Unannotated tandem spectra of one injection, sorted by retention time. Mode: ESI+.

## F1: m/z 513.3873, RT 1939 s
[133.085 100];
[503.304 34];
[313.308 30];
[309.188 25];
[459.277 23];
[353.213 20];
[357.337 20];
[117.087 20];
[384.236 15];
[415.250 14];
[265.167 11];
[397.243 11];
[327.202 10];
[177.113 10]

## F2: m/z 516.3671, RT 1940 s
[133.086 100];
[309.188 26];
[313.304 21];
[459.266 19];
[377.214 19];
[357.338 17];
[503.309 16];
[421.238 16];
[347.246 15];
[353.211 14];
[117.091 14];
[333.188 14];
[89.053 14];
[327.206 12]

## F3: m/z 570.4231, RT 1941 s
[133.084 100];
[111.114 45];
[339.323 29];
[97.098 29];
[309.189 28];
[397.240 27];
[353.216 27];
[547.329 27];
[117.091 22];
[383.345 21];
[265.161 20];
[441.268 18];
[428.261 17];
[109.099 16]

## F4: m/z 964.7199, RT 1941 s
[964.713 100];
[948.686 20];
[133.086 12];
[949.689 8];
[117.091 7];
[947.687 4];
[353.214 2];
[357.334 2];
[134.090 2];
[111.110 2];
[89.056 2];
[313.309 1];
[358.342 1];
[961.529 1]

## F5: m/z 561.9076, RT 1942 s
[559.511 100];
[560.377 100];
[309.277 97];
[133.082 76];
[441.263 54];
[329.142 46];
[304.177 45];
[388.156 44];
[503.271 43];
[506.218 39];
[314.186 39];
[308.198 36];
[352.211 36];
[345.181 35]

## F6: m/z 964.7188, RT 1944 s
[964.714 100];
[948.696 22];
[133.084 13];
[949.687 10];
[947.681 7];
[117.089 6];
[313.315 4];
[111.118 3];
[309.183 2];
[950.684 2];
[353.219 2];
[397.251 1];
[960.327 1];
[135.099 1]

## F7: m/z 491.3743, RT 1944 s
[133.085 100];
[459.283 36];
[357.330 30];
[309.192 27];
[415.249 25];
[313.313 23];
[353.208 22];
[103.043 20];
[489.421 18];
[362.215 18];
[265.164 18];
[371.224 16];
[397.253 14];
[89.057 14]

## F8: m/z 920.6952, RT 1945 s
[905.672 100];
[904.656 64];
[906.664 61];
[133.082 49];
[111.109 31];
[313.311 30];
[283.278 21];
[281.061 16];
[311.332 15];
[530.328 15];
[445.123 15];
[314.316 14];
[117.110 14];
[118.091 14]

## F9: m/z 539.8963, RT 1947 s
[537.611 100];
[536.608 14];
[103.037 11];
[413.262 9];
[297.155 7];
[521.403 6];
[298.343 6];
[411.242 5];
[355.209 4];
[522.412 4];
[401.263 4];
[327.200 3];
[283.179 3];
[303.142 3]

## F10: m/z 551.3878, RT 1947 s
[133.084 100];
[111.113 41];
[309.191 28];
[339.320 26];
[97.098 26];
[459.281 20];
[109.102 20];
[123.115 19];
[95.079 19];
[503.307 18];
[353.218 18];
[283.174 18];
[397.243 17];
[265.166 16]

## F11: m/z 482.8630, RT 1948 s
[480.454 100];
[481.346 37];
[314.278 20];
[480.323 19];
[283.169 18];
[328.297 12];
[439.127 12];
[331.214 10];
[424.392 10];
[441.114 8];
[342.317 8];
[324.261 8];
[371.158 8];
[133.109 8]

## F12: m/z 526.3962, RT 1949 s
[133.084 100];
[503.301 36];
[524.513 31];
[111.116 30];
[95.080 30];
[459.279 30];
[97.099 30];
[109.100 27];
[327.203 23];
[309.192 22];
[353.219 20];
[89.054 19];
[339.327 18];
[384.237 17]

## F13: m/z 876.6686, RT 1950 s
[860.631 100];
[861.638 94];
[876.656 41];
[862.632 33];
[313.304 17];
[133.082 16];
[314.314 13];
[117.090 13];
[358.338 12];
[357.329 10];
[859.649 8];
[872.696 7];
[111.110 7];
[353.217 7]

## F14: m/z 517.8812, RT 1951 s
[462.159 100];
[503.383 52];
[463.161 40];
[347.242 28];
[133.082 22];
[332.087 20];
[515.428 20];
[103.048 16];
[459.264 15];
[119.071 14];
[333.078 14];
[503.201 13];
[411.195 12];
[504.212 12]

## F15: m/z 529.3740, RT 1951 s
[133.085 100];
[111.114 45];
[309.190 26];
[459.286 24];
[526.534 24];
[397.238 23];
[109.098 23];
[97.099 23];
[349.179 22];
[117.091 21];
[95.079 20];
[339.320 19];
[384.733 19];
[503.298 18]

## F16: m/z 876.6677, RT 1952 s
[860.636 100];
[861.636 74];
[876.659 42];
[133.082 26];
[357.337 18];
[862.639 15];
[313.313 10];
[353.213 10];
[859.634 9];
[89.054 8];
[358.350 8];
[117.086 6];
[529.313 6];
[636.399 6]

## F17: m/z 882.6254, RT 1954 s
[311.333 100];
[341.331 84];
[117.089 82];
[284.287 70];
[714.484 62];
[275.250 61];
[323.262 58];
[417.298 58];
[421.198 57];
[746.113 55];
[621.284 54];
[397.327 53];
[440.391 53];
[829.461 53]

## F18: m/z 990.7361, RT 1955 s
[990.727 100];
[133.086 11];
[974.694 5];
[95.081 3];
[973.685 3];
[975.708 2];
[123.114 2];
[109.103 2];
[339.330 2];
[117.093 1];
[353.207 1];
[383.344 1];
[340.324 1];
[111.124 1]

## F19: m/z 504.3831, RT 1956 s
[502.441 100];
[133.084 95];
[459.279 75];
[415.258 62];
[339.324 47];
[177.111 38];
[277.286 37];
[309.182 37];
[97.097 32];
[111.117 30];
[481.262 29];
[125.129 29];
[327.201 29];
[117.085 27]

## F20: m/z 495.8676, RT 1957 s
[493.449 100];
[312.264 32];
[301.123 29];
[289.129 28];
[494.247 27];
[262.157 24];
[479.393 24];
[309.080 23];
[379.150 23];
[441.225 22];
[478.346 22];
[354.308 22];
[371.210 22];
[324.232 20]

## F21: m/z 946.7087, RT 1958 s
[930.673 100];
[931.675 88];
[133.091 31];
[109.100 25];
[97.099 21];
[384.347 16];
[932.706 15];
[117.086 14];
[114.059 11];
[111.112 11];
[383.357 11];
[339.334 9];
[886.669 9];
[391.255 9]

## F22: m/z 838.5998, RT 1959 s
[838.591 100];
[482.351 2];
[432.360 2];
[440.299 2];
[737.661 2];
[291.315 2];
[303.150 2];
[457.205 2];
[550.246 2];
[762.493 2];
[319.134 2];
[354.808 2];
[366.201 2];
[370.251 2]

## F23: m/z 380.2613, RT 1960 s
[378.307 100];
[126.035 90];
[99.023 25];
[122.055 18];
[312.252 11];
[199.922 9];
[361.215 9];
[121.089 9];
[140.073 8];
[140.847 8];
[241.175 7];
[300.276 7];
[323.126 7];
[306.175 7]

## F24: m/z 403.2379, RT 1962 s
[305.161 100];
[275.118 78];
[401.372 19];
[306.168 16];
[289.147 15];
[105.063 14];
[290.138 12];
[265.055 8];
[292.141 8];
[362.268 7];
[273.145 7];
[295.208 7];
[317.257 7];
[330.324 7]

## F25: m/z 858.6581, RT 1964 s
[842.622 100];
[843.637 52];
[858.646 44];
[133.086 23];
[844.645 19];
[117.089 19];
[841.613 18];
[111.117 17];
[340.327 11];
[384.361 11];
[283.308 8];
[383.347 8];
[309.189 7];
[416.254 7]

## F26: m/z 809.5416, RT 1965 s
[809.536 100];
[714.474 8];
[327.756 6];
[439.148 5];
[800.107 5];
[621.319 4];
[396.847 4];
[673.643 4];
[737.482 4];
[341.353 4];
[729.581 4];
[687.462 4];
[452.307 4];
[713.494 4]

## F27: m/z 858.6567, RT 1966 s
[842.625 100];
[858.650 58];
[843.629 45];
[841.619 12];
[339.321 11];
[844.626 10];
[133.085 9];
[111.119 6];
[397.230 5];
[383.361 5];
[340.325 4];
[309.197 4];
[798.580 4];
[109.104 3]

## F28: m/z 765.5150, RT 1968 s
[765.510 100];
[762.524 2];
[763.556 2];
[669.427 1];
[312.324 1];
[369.375 1];
[341.341 1];
[401.343 1];
[293.070 1];
[493.210 1];
[327.335 1];
[391.836 1];
[746.506 1];
[331.224 1]

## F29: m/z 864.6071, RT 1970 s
[864.605 100];
[341.341 97];
[283.287 56];
[117.084 44];
[796.452 44];
[657.612 41];
[695.478 37];
[313.105 34];
[693.106 34];
[370.415 33];
[468.360 29];
[621.537 29];
[833.585 28];
[632.205 27]

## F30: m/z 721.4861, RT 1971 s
[721.484 100];
[719.520 1];
[717.755 1];
[410.324 1];
[407.480 1];
[299.099 1];
[657.874 1];
[539.418 1];
[219.133 1];
[490.343 1];
[418.480 1];
[480.267 1];
[685.522 1];
[303.177 1]

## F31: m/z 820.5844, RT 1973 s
[820.579 100];
[369.366 3];
[428.432 2];
[749.003 2];
[370.389 2];
[303.159 2];
[298.273 1];
[418.783 1];
[625.354 1];
[287.141 1];
[454.898 1];
[446.428 1];
[570.964 1];
[815.903 1]

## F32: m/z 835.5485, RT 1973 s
[835.548 100];
[111.114 12];
[680.451 10];
[422.219 10];
[341.249 10];
[380.304 9];
[486.359 9];
[545.383 9];
[592.226 9];
[341.344 9];
[407.374 9];
[701.482 9];
[371.086 8];
[641.416 8]

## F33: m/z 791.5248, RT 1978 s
[791.521 100];
[369.384 6];
[499.401 5];
[308.164 4];
[381.184 3];
[437.270 3];
[789.258 3];
[709.639 3];
[396.827 3];
[338.229 3];
[349.261 3];
[332.151 3];
[537.391 3];
[738.396 3]

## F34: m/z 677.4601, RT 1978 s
[677.460 100];
[675.496 11];
[665.515 4];
[581.409 4];
[339.339 2];
[353.223 2];
[674.517 2];
[658.461 2];
[674.453 2];
[339.130 2];
[582.394 2];
[303.157 1];
[309.204 1];
[543.504 1]

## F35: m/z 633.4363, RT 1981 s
[633.428 100];
[631.471 4];
[618.407 2];
[614.451 2];
[317.269 1];
[481.274 1];
[347.199 1];
[414.400 1];
[322.145 1];
[342.132 1];
[435.126 1];
[601.387 1];
[130.161 1];
[274.129 1]

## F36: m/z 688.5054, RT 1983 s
[688.503 100];
[685.544 3];
[686.540 2];
[687.000 2]

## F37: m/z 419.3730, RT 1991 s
[341.266 100];
[342.266 10];
[417.348 7];
[272.252 6];
[378.301 5];
[320.274 4];
[186.844 4];
[119.086 3];
[355.151 3];
[318.136 3];
[326.243 3];
[240.204 3];
[271.068 3];
[97.097 3]

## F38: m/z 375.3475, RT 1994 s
[138.089 100];
[344.228 68];
[133.084 59];
[278.186 51];
[262.161 40];
[373.223 38];
[347.245 36];
[252.172 36];
[276.157 35];
[151.130 34];
[275.135 31];
[264.123 29];
[260.142 29];
[317.257 27]

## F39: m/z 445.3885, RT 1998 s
[443.349 100];
[302.278 54];
[443.219 48];
[442.420 32];
[293.059 22];
[321.202 22];
[280.184 22];
[130.073 21];
[131.074 21];
[279.204 19];
[334.252 18];
[376.295 18];
[412.308 17];
[310.793 17]

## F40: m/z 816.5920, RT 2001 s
[576.330 100];
[800.565 94];
[799.602 91];
[427.421 87];
[401.373 85];
[369.375 79];
[343.241 71];
[523.376 69];
[97.105 68];
[491.435 68];
[89.053 63];
[481.438 63];
[93.064 62];
[337.097 62]

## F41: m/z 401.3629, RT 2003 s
[399.362 100];
[331.235 57];
[95.074 53];
[316.248 48];
[272.162 44];
[155.116 42];
[356.221 41];
[105.067 41];
[284.271 41];
[288.264 41];
[286.163 38];
[270.111 37];
[385.258 36];
[342.308 35]

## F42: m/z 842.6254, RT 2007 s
[411.845 100];
[274.147 88];
[133.087 83];
[384.366 81];
[673.440 80];
[109.092 75];
[338.236 73];
[371.322 72];
[671.350 70];
[337.190 67];
[637.104 67];
[676.932 64];
[322.069 61];
[342.343 59]

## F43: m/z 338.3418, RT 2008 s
[338.340 100];
[256.262 14];
[257.262 3];
[102.088 2];
[336.265 1]

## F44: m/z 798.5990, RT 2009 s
[798.593 100];
[611.298 4];
[782.589 3];
[109.099 2];
[781.561 2];
[531.300 2];
[753.557 2];
[383.343 2];
[754.564 2];
[743.381 1];
[794.813 1];
[316.801 1];
[123.110 1];
[493.114 1]

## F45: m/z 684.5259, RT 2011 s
[684.523 100];
[682.544 13];
[665.514 8];
[639.499 7];
[667.507 6];
[666.518 5];
[357.338 4];
[313.306 3];
[415.251 3];
[443.244 2];
[640.498 2];
[301.268 2];
[637.387 2];
[668.506 1]

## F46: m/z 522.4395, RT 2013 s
[311.294 100];
[312.295 22];
[520.483 14];
[283.171 3];
[313.309 3];
[505.410 3];
[507.416 2];
[503.300 1];
[375.225 1];
[506.405 1];
[298.342 1];
[130.154 1];
[380.356 1];
[303.140 1]

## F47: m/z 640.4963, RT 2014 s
[640.499 100];
[595.471 17];
[621.488 16];
[638.518 14];
[371.227 14];
[622.496 9];
[596.480 8];
[623.490 8];
[313.309 5];
[357.335 4];
[383.354 3];
[624.484 3];
[339.325 3];
[372.232 3]

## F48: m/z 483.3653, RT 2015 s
[483.364 100];
[481.459 11];
[447.414 4];
[480.474 4];
[283.169 3];
[441.132 3];
[368.324 2];
[286.248 2];
[300.277 2];
[427.385 2];
[467.290 2];
[271.244 2];
[410.370 2];
[343.312 2]

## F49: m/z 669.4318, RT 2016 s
[613.359 100];
[359.210 88];
[303.146 73];
[289.134 64];
[614.364 37];
[360.213 23];
[290.136 23];
[304.150 20];
[305.163 19];
[615.366 12];
[288.125 12];
[611.337 11];
[667.503 10];
[653.379 8]

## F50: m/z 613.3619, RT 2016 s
[595.476 100];
[289.143 49];
[596.482 43];
[311.300 39];
[569.332 39];
[415.245 34];
[513.260 32];
[313.308 29];
[357.320 28];
[611.536 24];
[597.447 14];
[371.225 13];
[428.252 13];
[109.101 12]

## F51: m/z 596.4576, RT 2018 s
[551.450 100];
[327.202 78];
[577.467 59];
[552.450 45];
[578.472 33];
[594.491 32];
[357.337 26];
[579.475 26];
[328.197 17];
[133.087 15];
[313.302 15];
[314.309 15];
[551.309 11];
[283.184 11]

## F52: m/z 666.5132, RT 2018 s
[666.509 100];
[613.363 22];
[359.208 19];
[303.147 15];
[621.492 13];
[289.132 9];
[371.223 8];
[272.204 5];
[614.358 4];
[611.361 4];
[349.262 3];
[664.455 3];
[653.396 3];
[622.491 3]

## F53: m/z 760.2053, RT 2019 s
[371.099 100];
[299.056 51];
[355.068 41];
[760.197 39];
[372.105 36];
[285.013 31];
[757.597 31];
[758.603 27];
[373.097 27];
[281.055 23];
[429.095 21];
[300.055 21];
[359.030 19];
[445.115 19]

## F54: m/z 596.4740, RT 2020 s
[596.471 100];
[551.449 50];
[327.200 35];
[313.306 16];
[552.448 15];
[577.461 9];
[355.194 7];
[579.460 6];
[357.334 6];
[133.080 5];
[383.344 4];
[328.210 4];
[553.455 4];
[358.341 3]

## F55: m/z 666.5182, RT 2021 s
[666.511 100];
[621.489 11];
[613.362 10];
[303.147 6];
[289.130 5];
[622.498 5];
[649.493 5];
[371.224 4];
[359.215 4];
[339.327 4];
[650.489 2];
[399.230 2];
[366.294 2];
[614.357 1]

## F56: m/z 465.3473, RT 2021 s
[465.349 100];
[385.292 17];
[446.386 13];
[463.388 12];
[284.242 8];
[181.082 5];
[445.393 5];
[242.052 5];
[386.284 4];
[443.276 4];
[364.358 4];
[382.353 4];
[395.230 4];
[134.097 4]

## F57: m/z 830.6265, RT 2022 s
[830.618 100];
[371.093 39];
[445.124 23];
[283.322 22];
[347.236 22];
[302.282 18];
[365.159 18];
[496.890 18];
[111.065 17];
[388.791 17];
[732.476 17];
[816.022 17];
[388.182 16];
[309.265 15]

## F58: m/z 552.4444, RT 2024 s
[550.625 100];
[507.423 32];
[552.442 28];
[298.342 11];
[283.171 10];
[508.427 9];
[533.442 4];
[313.304 4];
[299.352 3];
[357.325 3];
[535.431 3];
[133.086 2];
[314.309 2];
[284.176 2]

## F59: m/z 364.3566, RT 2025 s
[364.351 100];
[362.287 16];
[97.096 5];
[333.233 4];
[282.281 4];
[262.159 3];
[278.184 2];
[276.121 2];
[347.246 2];
[95.081 2];
[307.193 2];
[331.227 2];
[291.155 1];
[185.125 1]

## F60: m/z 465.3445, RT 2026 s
[465.346 100];
[385.290 83];
[386.293 23];
[341.263 19];
[463.394 16];
[463.272 10];
[154.062 10];
[460.171 9];
[117.066 9];
[312.263 8];
[366.300 8];
[437.384 8];
[410.385 7];
[403.370 7]

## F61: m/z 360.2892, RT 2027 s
[96.040 100];
[303.148 14];
[358.244 11];
[305.159 4];
[97.041 4];
[304.163 3];
[306.167 3];
[260.130 3];
[329.161 2];
[275.124 2];
[331.207 2];
[288.139 2];
[332.295 2];
[287.145 2]

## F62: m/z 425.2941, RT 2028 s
[333.243 100];
[425.293 75];
[318.219 68];
[423.341 22];
[334.246 22];
[275.167 20];
[288.173 17];
[274.158 14];
[303.188 11];
[276.169 9];
[289.184 8];
[319.230 8];
[260.142 7];
[261.151 6]

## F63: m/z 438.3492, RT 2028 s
[436.389 100];
[281.207 85];
[116.051 34];
[282.210 33];
[143.062 26];
[341.262 22];
[421.205 17];
[309.193 17];
[324.249 17];
[397.362 14];
[354.318 13];
[348.256 13];
[380.335 11];
[420.367 11]

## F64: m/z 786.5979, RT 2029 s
[786.603 100];
[771.578 36];
[369.373 18];
[303.176 17];
[770.555 14];
[297.038 12];
[398.368 12];
[430.956 12];
[289.131 11];
[427.401 11];
[260.096 10];
[347.261 10];
[313.298 10];
[419.217 10]

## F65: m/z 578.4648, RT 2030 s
[578.463 100];
[533.441 91];
[283.177 67];
[534.442 32];
[339.322 23];
[576.532 13];
[535.444 9];
[445.377 8];
[383.353 8];
[95.080 7];
[561.427 7];
[284.178 6];
[311.171 6];
[575.406 6]

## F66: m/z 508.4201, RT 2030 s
[463.397 100];
[506.472 35];
[464.399 23];
[313.314 11];
[460.155 7];
[465.405 6];
[133.088 6];
[267.151 5];
[437.158 5];
[419.374 4];
[489.424 4];
[117.088 4];
[358.334 4];
[461.151 3]

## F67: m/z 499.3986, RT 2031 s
[499.396 100];
[497.487 11];
[496.478 11];
[497.383 9];
[377.194 6];
[443.276 5];
[427.232 5];
[419.224 5];
[444.290 4];
[442.264 4];
[371.208 4];
[441.267 4];
[420.239 3];
[300.268 3]

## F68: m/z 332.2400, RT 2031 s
[96.043 100];
[330.220 64];
[318.227 11];
[128.062 9];
[276.181 8];
[288.167 7];
[301.186 6];
[271.128 5];
[316.193 5];
[97.042 5];
[288.286 4];
[317.137 4];
[286.164 4];
[317.209 4]

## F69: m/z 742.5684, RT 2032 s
[742.561 100];
[740.580 16];
[459.279 14];
[727.566 10];
[309.275 6];
[341.337 5];
[460.273 4];
[723.576 4];
[463.348 4];
[725.571 4];
[364.292 4];
[375.200 4];
[600.331 4];
[639.523 4]

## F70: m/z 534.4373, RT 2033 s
[489.414 100];
[490.416 40];
[532.479 35];
[130.161 12];
[476.263 10];
[339.323 10];
[111.113 9];
[443.285 7];
[531.443 6];
[340.323 6];
[133.082 6];
[491.434 6];
[95.080 6];
[518.409 5]

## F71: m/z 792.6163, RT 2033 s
[130.157 100];
[369.371 12];
[131.169 7];
[589.319 7];
[101.065 5];
[487.345 5];
[429.428 4];
[590.320 4];
[465.325 4];
[402.299 4];
[598.465 3];
[572.306 3];
[311.329 3];
[777.496 3]

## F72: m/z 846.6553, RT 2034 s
[832.620 100];
[369.363 82];
[311.325 81];
[830.606 70];
[831.651 62];
[446.093 48];
[785.438 46];
[438.795 45];
[137.040 44];
[416.389 38];
[698.189 38];
[371.348 37];
[309.282 36];
[381.344 35]

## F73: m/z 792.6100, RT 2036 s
[130.157 100];
[131.160 11];
[792.610 6];
[369.372 3];
[341.283 3];
[311.324 3];
[429.270 2];
[589.301 2];
[312.338 1];
[399.392 1];
[665.491 1];
[427.408 1];
[327.263 1];
[485.441 1]

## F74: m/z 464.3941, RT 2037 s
[385.288 100];
[419.371 71];
[386.296 31];
[462.410 24];
[420.374 8];
[313.300 7];
[421.360 7];
[195.113 6];
[447.381 5];
[341.265 5];
[270.107 5];
[353.290 4];
[445.396 4];
[101.061 4]

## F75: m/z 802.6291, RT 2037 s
[802.626 100];
[786.578 27];
[785.598 21];
[341.335 15];
[369.380 9];
[667.912 7];
[417.385 7];
[615.299 7];
[298.745 6];
[331.123 5];
[367.838 5];
[421.212 5];
[548.336 5];
[663.428 5]

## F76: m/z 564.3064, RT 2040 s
[564.304 100];
[550.289 24];
[377.208 12];
[551.290 10];
[174.125 9];
[132.083 9];
[362.175 8];
[347.162 7];
[321.138 7];
[361.176 7];
[273.133 6];
[118.061 6];
[331.214 6];
[378.208 4]

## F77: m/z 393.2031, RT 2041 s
[391.302 100];
[344.236 31];
[250.134 30];
[265.173 28];
[158.082 25];
[377.340 25];
[303.194 24];
[357.294 24];
[336.277 22];
[350.185 21];
[324.171 21];
[75.946 20];
[266.184 20];
[170.085 19]

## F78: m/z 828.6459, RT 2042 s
[828.641 100];
[811.619 21];
[812.605 19];
[283.268 16];
[548.342 10];
[641.452 10];
[354.259 10];
[98.098 9];
[465.235 8];
[104.039 8];
[385.278 8];
[282.216 8];
[663.423 7];
[95.075 7]

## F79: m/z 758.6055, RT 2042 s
[758.601 100];
[741.565 28];
[742.571 8];
[756.558 6];
[503.298 5];
[427.417 5];
[311.338 4];
[369.361 4];
[663.439 4];
[371.357 4];
[397.239 4];
[327.323 3];
[283.284 2];
[468.794 2]

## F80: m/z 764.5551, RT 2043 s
[102.126 100];
[101.068 46];
[103.130 14];
[764.551 12];
[369.363 8];
[102.066 6];
[311.325 4];
[663.439 3];
[283.269 3];
[291.215 3];
[762.622 2];
[312.330 2];
[485.460 2];
[370.362 2]

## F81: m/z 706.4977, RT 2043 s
[663.451 100];
[664.454 49];
[439.201 39];
[495.264 26];
[383.138 26];
[607.390 21];
[496.269 11];
[665.459 9];
[440.206 8];
[608.393 8];
[551.331 6];
[706.508 5];
[327.082 3];
[384.146 3]

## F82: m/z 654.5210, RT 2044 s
[637.393 100];
[597.360 84];
[638.409 79];
[582.342 67];
[581.335 56];
[639.498 53];
[313.318 38];
[357.336 25];
[652.491 25];
[596.329 23];
[309.277 21];
[641.482 20];
[651.407 19];
[371.223 19]

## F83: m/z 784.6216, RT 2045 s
[784.612 100];
[767.576 19];
[503.307 17];
[768.596 12];
[769.587 9];
[663.458 7];
[133.084 7];
[369.361 7];
[397.360 6];
[283.258 5];
[551.322 4];
[780.006 3];
[439.201 3];
[345.734 3]

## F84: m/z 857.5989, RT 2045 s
[133.088 100];
[341.346 87];
[495.272 65];
[265.169 61];
[342.305 56];
[850.090 52];
[386.373 50];
[427.782 50];
[465.829 46];
[378.280 45];
[841.639 42];
[339.711 40];
[485.550 40];
[579.454 40]

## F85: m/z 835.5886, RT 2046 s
[341.346 100];
[283.309 90];
[254.139 83];
[355.067 72];
[505.325 61];
[830.043 59];
[663.454 57];
[336.249 56];
[312.333 54];
[447.192 51];
[379.945 49];
[283.175 46];
[472.302 46];
[353.801 46]

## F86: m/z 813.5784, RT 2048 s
[341.338 100];
[806.069 52];
[377.218 44];
[487.317 36];
[415.251 35];
[469.355 33];
[333.769 33];
[429.294 32];
[663.444 31];
[133.090 30];
[805.584 30];
[111.113 28];
[353.237 28];
[517.422 27]

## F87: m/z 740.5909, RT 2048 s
[740.581 100];
[723.560 36];
[724.565 19];
[459.285 13];
[309.189 7];
[737.509 7];
[725.567 6];
[664.469 6];
[738.562 5];
[663.447 5];
[460.279 5];
[109.096 4];
[283.292 3];
[411.357 3]

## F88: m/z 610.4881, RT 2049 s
[610.485 100];
[595.465 24];
[371.218 20];
[593.470 15];
[309.258 14];
[369.221 13];
[357.334 11];
[327.211 10];
[596.480 10];
[415.244 10];
[282.244 9];
[552.335 9];
[309.225 8];
[142.062 8]

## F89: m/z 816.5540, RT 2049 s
[369.366 100];
[495.265 91];
[800.654 71];
[341.340 70];
[551.330 70];
[279.692 69];
[311.206 69];
[306.744 66];
[420.274 66];
[289.167 60];
[292.711 60];
[500.367 60];
[306.211 58];
[457.384 56]

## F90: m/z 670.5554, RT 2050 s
[653.521 100];
[654.525 61];
[655.511 25];
[415.258 23];
[609.504 23];
[599.337 20];
[327.318 17];
[416.249 14];
[668.446 13];
[613.359 13];
[283.277 11];
[338.332 11];
[615.379 11];
[371.357 11]

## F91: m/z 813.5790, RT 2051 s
[813.578 100];
[805.550 55];
[341.343 45];
[386.377 30];
[377.798 27];
[133.083 24];
[309.177 22];
[806.059 21];
[807.527 20];
[377.208 20];
[755.577 19];
[353.200 19];
[805.088 17];
[397.243 16]

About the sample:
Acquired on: micrOTOF-Q II
Preparation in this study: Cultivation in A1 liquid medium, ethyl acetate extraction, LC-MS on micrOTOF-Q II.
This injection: material: bacterial culture extract; medium: A1 liquid medium; run type: medium control; extract: ethyl acetate; method: micrOTOF-Q II
Title: Marine Bacteria from Sao / Brazil
Keywords: Marine, Bacteria
